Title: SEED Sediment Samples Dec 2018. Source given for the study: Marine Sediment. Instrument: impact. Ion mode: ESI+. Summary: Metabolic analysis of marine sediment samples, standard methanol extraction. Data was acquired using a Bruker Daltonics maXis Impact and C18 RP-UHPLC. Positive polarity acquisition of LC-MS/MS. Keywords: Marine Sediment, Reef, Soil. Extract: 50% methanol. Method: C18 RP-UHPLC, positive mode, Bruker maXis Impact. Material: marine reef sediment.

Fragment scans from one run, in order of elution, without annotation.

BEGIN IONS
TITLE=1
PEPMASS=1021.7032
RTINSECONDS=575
227.199 2
228.203 1
1021.704 100
END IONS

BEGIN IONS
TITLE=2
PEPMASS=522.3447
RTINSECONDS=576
227.199 7
228.202 1
522.344 100
END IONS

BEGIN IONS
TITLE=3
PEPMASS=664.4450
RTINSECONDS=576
89.059 4
133.085 3
151.094 1
263.236 1
284.810 2
307.221 1
307.262 11
311.299 2
321.236 2
439.211 1
440.206 1
495.262 6
496.276 3
497.271 1
515.318 16
515.818 10
516.319 7
551.323 4
552.334 4
607.389 2
608.393 2
664.443 100
END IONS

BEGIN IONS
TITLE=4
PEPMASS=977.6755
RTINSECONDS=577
227.199 2
228.202 1
977.675 100
END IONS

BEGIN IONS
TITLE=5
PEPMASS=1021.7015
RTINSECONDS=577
227.199 4
228.202 3
307.264 1
1021.702 100
END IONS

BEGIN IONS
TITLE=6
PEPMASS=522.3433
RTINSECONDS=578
227.200 8
522.344 100
END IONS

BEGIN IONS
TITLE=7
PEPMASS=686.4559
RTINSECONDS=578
89.057 3
133.082 5
163.106 3
227.199 7
284.812 2
299.059 3
307.265 16
308.267 3
409.294 4
497.342 3
541.366 3
686.457 100
END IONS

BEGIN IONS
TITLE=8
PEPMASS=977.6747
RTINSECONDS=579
227.199 3
228.202 1
977.675 100
END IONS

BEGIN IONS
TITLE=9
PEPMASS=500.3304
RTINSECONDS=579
140.065 4
162.907 5
184.890 5
227.199 15
500.329 100
END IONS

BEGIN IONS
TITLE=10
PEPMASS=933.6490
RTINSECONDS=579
227.199 2
228.202 1
933.649 100
END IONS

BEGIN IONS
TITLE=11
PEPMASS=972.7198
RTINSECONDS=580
227.198 100
228.201 14
972.717 6
END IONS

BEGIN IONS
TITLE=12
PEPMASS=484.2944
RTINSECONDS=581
139.033 5
162.049 6
162.989 10
207.014 17
209.013 6
227.199 100
228.203 21
251.039 21
253.036 11
295.065 16
297.059 6
321.078 5
339.091 15
341.089 5
383.118 7
427.147 6
471.171 8
481.256 5
END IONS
